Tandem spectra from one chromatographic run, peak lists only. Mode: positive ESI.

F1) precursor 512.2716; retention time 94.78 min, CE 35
(278.1010) 5; (287.2984) 10; (302.7676) 17; (337.0174) 11; (419.1804) 6; (427.4132) 8; (435.7361) 13; (442.8691) 12; (451.5448) 30; (467.3167) 25; (474.0374) 15; (493.6638) 12; (494.3836) 40; (495.0355) 100; (495.6744) 26

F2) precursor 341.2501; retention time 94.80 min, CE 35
(120.9985) 3; (134.9642) 6; (149.0597) 2; (158.8745) 4; (161.1889) 5; (172.8966) 6; (193.0595) 2; (210.7942) 4; (263.3254) 2; (277.2814) 5; (287.1254) 3; (295.0831) 4; (299.3118) 2; (305.0707) 2; (311.1667) 3; (323.3216) 100; (324.3327) 3

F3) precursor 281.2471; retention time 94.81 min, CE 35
(95.1013) 7; (108.9267) 8; (121.1130) 7; (133.1565) 3; (135.0059) 5; (136.9768) 2; (160.8513) 4; (165.1865) 2; (169.0288) 9; (182.9457) 25; (199.0336) 2; (205.2217) 3; (211.1462) 4; (221.1236) 3; (223.2854) 11; (225.0428) 8; (235.1610) 3; (237.1112) 3; (239.2876) 100; (250.1125) 4; (263.2295) 62

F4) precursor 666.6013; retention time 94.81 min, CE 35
(585.4288) 21; (608.1844) 83; (619.9557) 61; (649.1371) 100

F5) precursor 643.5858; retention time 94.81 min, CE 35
(209.1854) 5; (288.1983) 6; (308.1840) 17; (352.4014) 26; (388.9653) 9; (399.1049) 11; (402.8820) 9; (471.4304) 13; (489.3773) 33; (517.3166) 10; (531.1546) 10; (566.1941) 8; (572.6540) 9; (588.1409) 8; (597.0228) 37; (599.6149) 24; (607.8647) 19; (614.8705) 13; (615.7586) 8; (624.9356) 100; (625.6138) 18; (626.4722) 26

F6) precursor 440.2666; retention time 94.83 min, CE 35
(151.1470) 3; (161.1241) 3; (169.0574) 4; (180.9595) 2; (184.8423) 3; (187.0760) 2; (188.2044) 2; (197.0799) 2; (199.0084) 3; (201.0468) 4; (205.0649) 14; (231.0682) 8; (245.1270) 8; (256.9318) 5; (277.0648) 10; (285.7414) 7; (295.2565) 22; (342.1445) 9; (346.3032) 4; (353.2324) 7; (366.9922) 6; (369.1177) 15; (387.0005) 12; (391.2947) 3; (394.1370) 11; (395.0742) 9; (398.9143) 2; (399.7389) 6; (403.6991) 4; (405.0523) 37; (406.1551) 6; (422.1744) 100; (423.1255) 17; (425.4037) 4; (431.4876) 4

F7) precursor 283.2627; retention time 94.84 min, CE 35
(83.0263) 3; (91.1149) 4; (97.0745) 2; (100.9208) 3; (105.1239) 3; (107.0129) 4; (109.1334) 5; (115.0299) 7; (121.0848) 5; (123.0084) 3; (125.1592) 6; (135.0783) 10; (136.8655) 2; (148.9886) 8; (151.1201) 4; (163.1498) 8; (165.0324) 7; (177.0581) 7; (183.0352) 5; (191.2140) 7; (195.1355) 2; (198.8910) 4; (205.0478) 2; (207.0302) 3; (213.1747) 7; (219.0553) 3; (224.9216) 16; (241.0832) 9; (242.0292) 4; (247.2321) 52; (265.2366) 100; (267.0222) 5

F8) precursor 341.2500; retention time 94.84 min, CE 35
(132.8279) 3; (142.8646) 7; (159.0806) 4; (211.1500) 7; (241.1241) 4; (252.0143) 10; (291.8218) 2; (295.1436) 3; (299.2967) 4; (304.9534) 4; (323.2413) 100; (324.2255) 12

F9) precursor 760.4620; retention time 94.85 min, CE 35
(271.0674) 5; (276.1934) 4; (327.2219) 2; (330.2278) 3; (417.2292) 5; (463.2837) 2; (548.9359) 7; (591.6861) 5; (593.2348) 5; (603.2488) 2; (639.1860) 11; (699.4522) 6; (702.4756) 4; (723.6940) 6; (725.4067) 3; (742.1947) 4; (743.2505) 100; (743.9893) 5; (745.7260) 2

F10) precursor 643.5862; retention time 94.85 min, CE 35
(236.9122) 19; (292.2185) 15; (439.2309) 6; (455.4446) 4; (497.4363) 16; (534.5430) 5; (571.4911) 7; (573.4860) 26; (587.7817) 11; (597.1288) 5; (598.1880) 20; (611.1826) 17; (625.4374) 100; (626.2962) 8

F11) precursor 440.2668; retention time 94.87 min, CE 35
(131.1630) 3; (139.0722) 3; (143.0354) 8; (149.0371) 4; (163.0255) 5; (174.0856) 3; (185.1778) 4; (186.9335) 3; (191.0763) 3; (200.9371) 4; (225.0977) 4; (243.1615) 3; (261.2911) 3; (285.1887) 3; (291.1282) 7; (293.2857) 9; (328.3369) 5; (339.2255) 6; (351.3032) 11; (353.0840) 11; (368.0445) 6; (370.1129) 4; (371.0499) 4; (382.1939) 7; (386.8219) 9; (391.1433) 5; (394.1717) 7; (395.2750) 5; (397.9648) 5; (398.8869) 6; (404.6905) 24; (407.4681) 4; (410.0539) 5; (422.2796) 100; (423.2716) 9; (425.2685) 4

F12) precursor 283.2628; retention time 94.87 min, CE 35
(94.9883) 7; (101.0455) 9; (106.9486) 5; (108.9790) 3; (114.9873) 3; (121.0091) 7; (135.0741) 16; (138.8239) 3; (149.1217) 15; (151.1112) 11; (154.8731) 3; (163.1243) 7; (165.1859) 3; (169.0249) 5; (171.0589) 5; (177.0603) 4; (179.2205) 3; (191.1892) 4; (213.1201) 3; (223.0629) 2; (224.8933) 19; (227.1603) 9; (237.1867) 5; (247.2103) 47; (265.2687) 100; (266.7983) 5

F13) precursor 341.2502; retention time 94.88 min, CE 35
(131.1305) 2; (135.0239) 2; (143.1256) 3; (159.0094) 6; (168.9466) 5; (172.9478) 5; (211.0744) 4; (287.1884) 3; (295.0641) 4; (297.3135) 3; (305.3558) 5; (313.1895) 3; (323.3626) 100

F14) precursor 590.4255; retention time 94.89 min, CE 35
(235.2290) 3; (239.1895) 2; (247.2860) 3; (265.2048) 3; (267.9778) 2; (291.2925) 4; (323.2308) 3; (379.1066) 2; (403.3264) 2; (447.1157) 4; (485.3192) 4; (572.3836) 10; (573.3560) 100; (574.0362) 4

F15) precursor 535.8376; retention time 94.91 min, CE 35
(247.1341) 57; (298.3542) 18; (341.8491) 27; (371.0631) 43; (388.3777) 24; (424.1909) 53; (452.9673) 30; (459.1491) 20; (475.3690) 100; (507.2508) 66; (517.5427) 58; (518.6028) 95

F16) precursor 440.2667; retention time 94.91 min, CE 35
(132.9460) 17; (135.0271) 13; (135.8660) 13; (136.9369) 14; (155.0270) 15; (162.9487) 9; (175.0197) 10; (212.9169) 7; (225.2588) 21; (252.2415) 13; (253.1070) 23; (254.3077) 12; (261.0828) 21; (283.1287) 9; (303.2920) 9; (311.1581) 8; (325.3133) 16; (329.1440) 17; (353.2795) 72; (357.2508) 14; (363.4496) 12; (368.3180) 14; (369.8846) 12; (371.3911) 40; (372.0974) 16; (381.1185) 34; (382.7918) 39; (384.2921) 17; (391.1601) 8; (403.8586) 26; (405.1247) 26; (409.8270) 17; (419.9279) 13; (421.4753) 77; (422.2865) 100; (423.0392) 9

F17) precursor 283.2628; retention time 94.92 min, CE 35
(93.0181) 2; (94.9228) 4; (100.8923) 6; (109.0085) 6; (120.9635) 6; (123.0651) 2; (135.1183) 10; (136.9951) 3; (141.1299) 4; (163.0781) 7; (168.8710) 3; (171.1136) 3; (177.1442) 7; (183.0416) 2; (207.0454) 2; (211.0917) 5; (213.0724) 3; (224.9345) 5; (227.0438) 5; (239.1747) 10; (240.9236) 4; (242.2327) 2; (247.1835) 52; (262.1160) 4; (262.9933) 3; (265.2877) 100; (267.1344) 6

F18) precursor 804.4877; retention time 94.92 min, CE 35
(237.0821) 5; (255.1796) 4; (353.1384) 4; (373.2206) 9; (386.8021) 3; (398.1328) 4; (400.9557) 2; (442.3717) 7; (447.1132) 2; (450.2228) 3; (461.1444) 7; (471.5116) 2; (614.6393) 5; (639.3082) 3; (656.6922) 3; (662.2413) 5; (681.2352) 7; (683.2681) 16; (699.1569) 9; (769.5119) 3; (786.0339) 10; (786.7444) 13; (787.4607) 100

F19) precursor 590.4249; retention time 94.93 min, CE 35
(291.1812) 10; (335.2585) 4; (397.2367) 3; (446.8503) 2; (467.1389) 3; (491.0001) 3; (529.4722) 4; (544.1490) 2; (559.1631) 2; (572.6663) 9; (573.2985) 100

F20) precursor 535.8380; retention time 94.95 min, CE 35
(253.2114) 8; (300.2352) 42; (318.0706) 22; (352.3595) 27; (378.1454) 12; (423.1483) 12; (445.5349) 40; (446.1547) 16; (480.0963) 21; (485.0505) 10; (488.8156) 19; (494.3866) 40; (499.0995) 22; (499.9990) 27; (503.3080) 11; (504.3346) 11; (506.4056) 41; (517.2463) 100; (518.0185) 6

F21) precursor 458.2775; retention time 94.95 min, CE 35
(157.1282) 8; (164.9550) 6; (173.1799) 6; (187.1466) 3; (189.1605) 4; (232.0403) 2; (257.9931) 4; (286.1202) 3; (286.9089) 8; (297.7616) 7; (313.0638) 4; (317.0537) 6; (321.3000) 5; (322.1271) 2; (333.4045) 7; (339.9828) 5; (344.2653) 4; (345.8630) 8; (349.1235) 8; (353.1381) 7; (366.3128) 4; (379.4668) 2; (389.1180) 4; (391.4260) 3; (401.7684) 5; (409.0891) 13; (412.0919) 10; (413.2560) 3; (416.3412) 9; (417.2534) 14; (422.1182) 4; (423.3196) 3; (426.4130) 8; (427.3767) 10; (440.2584) 100; (441.1815) 35

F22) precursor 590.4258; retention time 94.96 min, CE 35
(264.8594) 2; (291.2927) 4; (350.3032) 2; (378.7767) 4; (572.0682) 4; (573.2490) 100

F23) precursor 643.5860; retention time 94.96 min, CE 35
(193.0708) 60; (198.8714) 22; (209.7928) 69; (314.2003) 15; (328.2161) 28; (339.2462) 45; (390.4025) 32; (471.2761) 45; (492.0366) 10; (497.2927) 36; (520.0785) 19; (531.3904) 14; (555.3552) 15; (562.4117) 22; (565.4159) 49; (579.7479) 20; (590.9217) 14; (597.2313) 94; (607.2615) 27; (611.9097) 50; (624.8476) 36; (625.6362) 100; (626.4801) 75

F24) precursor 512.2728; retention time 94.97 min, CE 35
(160.9728) 14; (286.8925) 16; (341.4044) 23; (370.2561) 13; (399.8627) 22; (415.1847) 35; (419.3170) 47; (468.5388) 18; (470.9481) 34; (481.0972) 17; (492.0483) 28; (494.3571) 54; (495.3426) 100

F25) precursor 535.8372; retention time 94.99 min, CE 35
(347.3214) 5; (410.8486) 8; (415.3984) 9; (450.6730) 8; (490.0124) 7; (491.0613) 13; (499.2801) 14; (503.2973) 11; (505.0861) 11; (517.4176) 100; (518.4232) 68; (519.5269) 10; (521.3262) 54; (527.4045) 15

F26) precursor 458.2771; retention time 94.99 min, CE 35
(149.1639) 7; (160.9875) 3; (176.9256) 5; (191.2254) 3; (196.0767) 3; (199.0486) 4; (205.1338) 15; (236.9960) 2; (275.1975) 3; (310.2656) 3; (337.4140) 6; (340.8800) 7; (342.0786) 8; (370.1997) 10; (371.0874) 3; (383.8289) 12; (386.8819) 7; (391.8762) 4; (394.1822) 14; (398.9970) 7; (403.3763) 6; (405.2142) 14; (411.1592) 8; (412.3754) 5; (416.9887) 21; (419.7151) 5; (421.4633) 5; (423.0887) 7; (427.3025) 7; (430.1226) 8; (430.8851) 4; (437.9442) 6; (439.2641) 33; (440.3117) 100; (441.3271) 79

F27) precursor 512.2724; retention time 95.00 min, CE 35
(268.8603) 23; (290.8541) 14; (317.0580) 9; (431.7214) 18; (443.6886) 13; (463.1409) 7; (476.2112) 15; (494.2571) 75; (495.3423) 100

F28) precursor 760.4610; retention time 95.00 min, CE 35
(268.8184) 3; (309.0120) 4; (352.9580) 4; (417.1814) 3; (631.1716) 4; (639.3857) 13; (675.4866) 3; (704.0582) 2; (711.3342) 3; (714.7004) 2; (743.1935) 100

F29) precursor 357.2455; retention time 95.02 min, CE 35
(247.2018) 5; (251.2830) 28; (265.2599) 10; (315.2495) 5; (323.1695) 3; (341.2922) 100

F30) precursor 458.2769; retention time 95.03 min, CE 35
(133.0541) 7; (159.1501) 6; (206.2096) 4; (212.8780) 17; (225.0970) 7; (259.9406) 5; (302.1466) 18; (330.3317) 7; (342.0493) 9; (345.9249) 4; (350.1526) 4; (358.1752) 4; (364.0070) 4; (370.0795) 6; (371.2805) 9; (373.3632) 12; (377.8804) 4; (394.3944) 11; (395.0518) 4; (398.4522) 7; (403.9889) 6; (409.1635) 15; (412.1968) 8; (413.3959) 17; (414.8354) 13; (416.8936) 16; (422.2790) 9; (422.9505) 8; (426.4606) 36; (427.2097) 14; (439.7959) 83; (440.6696) 100; (441.4493) 25; (442.7315) 13; (449.3024) 5; (450.1838) 12

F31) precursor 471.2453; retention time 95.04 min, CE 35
(217.9543) 33; (219.8615) 3; (247.9657) 5; (261.8954) 3; (273.3415) 3; (289.0040) 2; (384.3100) 6; (408.1223) 3; (424.8994) 8; (430.1236) 100; (441.0555) 2; (447.1907) 3; (453.3894) 12; (462.4791) 4

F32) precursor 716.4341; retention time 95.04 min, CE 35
(225.1748) 4; (251.3157) 5; (295.2646) 5; (309.0785) 6; (351.7569) 2; (373.2174) 2; (397.3594) 2; (461.4594) 4; (504.8367) 3; (558.3881) 3; (567.4584) 3; (593.3078) 3; (595.1693) 19; (600.3660) 3; (611.2840) 10; (612.2875) 9; (613.6181) 4; (621.7812) 5; (655.2009) 6; (663.5567) 3; (666.9067) 2; (670.1769) 2; (675.2276) 4; (686.4539) 6; (698.5226) 20; (699.3527) 100; (700.7886) 2

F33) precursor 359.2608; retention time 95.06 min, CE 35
(247.2402) 4; (251.2675) 42; (253.1322) 2; (265.2225) 18; (314.9020) 2; (323.2875) 4; (341.3741) 100

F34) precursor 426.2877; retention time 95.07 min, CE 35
(122.9334) 17; (126.8814) 10; (133.1400) 6; (135.1289) 11; (167.1507) 6; (169.1204) 6; (181.1274) 11; (183.1217) 5; (214.1099) 8; (215.7949) 7; (272.0157) 10; (281.2745) 16; (323.3014) 6; (353.0778) 10; (367.2055) 19; (369.4509) 22; (376.8924) 6; (380.1617) 13; (383.1522) 18; (385.0490) 14; (395.2764) 5; (407.7719) 100; (408.7769) 63

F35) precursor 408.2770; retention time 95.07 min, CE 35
(143.1755) 19; (164.8874) 15; (167.0542) 15; (168.8966) 26; (171.0735) 7; (197.2133) 6; (204.1042) 17; (226.2164) 22; (233.8018) 14; (244.9752) 55; (247.0760) 11; (249.0027) 14; (254.8478) 12; (276.8333) 11; (316.3293) 22; (318.8842) 60; (323.3036) 16; (331.2771) 29; (341.0967) 19; (348.0541) 10; (358.7202) 53; (359.4418) 30; (367.0363) 97; (372.8964) 73; (381.2764) 13; (390.1011) 100

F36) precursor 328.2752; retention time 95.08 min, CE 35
(142.0041) 3; (143.1330) 2; (144.0354) 2; (185.1160) 2; (213.1122) 5; (214.0945) 6; (227.2096) 3; (228.1065) 4; (279.2039) 12; (282.2028) 5; (292.3090) 4; (297.0503) 21; (310.1926) 100; (311.1539) 7

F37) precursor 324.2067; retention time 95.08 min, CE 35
(212.1094) 2; (268.2267) 100; (306.2406) 2

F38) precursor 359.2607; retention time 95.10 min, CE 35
(247.2860) 13; (251.2956) 89; (265.1320) 13; (302.9293) 3; (315.2903) 4; (316.1329) 4; (341.2832) 100

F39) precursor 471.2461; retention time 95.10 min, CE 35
(176.9922) 14; (217.9169) 38; (219.8822) 4; (234.0266) 3; (247.8087) 8; (256.8248) 4; (384.1837) 13; (387.3342) 4; (399.4237) 2; (424.9820) 3; (430.1522) 100; (434.8364) 3; (447.8583) 21; (453.5317) 10

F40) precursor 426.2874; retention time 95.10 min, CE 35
(155.0855) 5; (162.9915) 7; (169.1706) 8; (195.0452) 18; (215.1617) 17; (217.2268) 9; (261.1300) 7; (281.2267) 37; (284.1605) 20; (298.0073) 16; (302.3105) 9; (303.1927) 23; (312.2031) 10; (313.2943) 5; (332.2850) 56; (334.1861) 19; (338.9626) 27; (352.7433) 28; (357.3323) 4; (367.2113) 11; (371.7043) 5; (374.3143) 10; (380.2716) 44; (381.6916) 20; (384.8368) 52; (390.9731) 84; (395.0972) 20; (395.7818) 16; (396.8548) 20; (402.7936) 85; (407.1203) 19; (408.0054) 100; (411.0367) 13; (412.7754) 8

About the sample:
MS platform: LTQ-FT (Thermo Fisher Scientific)
Run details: blank or medium control
Dataset: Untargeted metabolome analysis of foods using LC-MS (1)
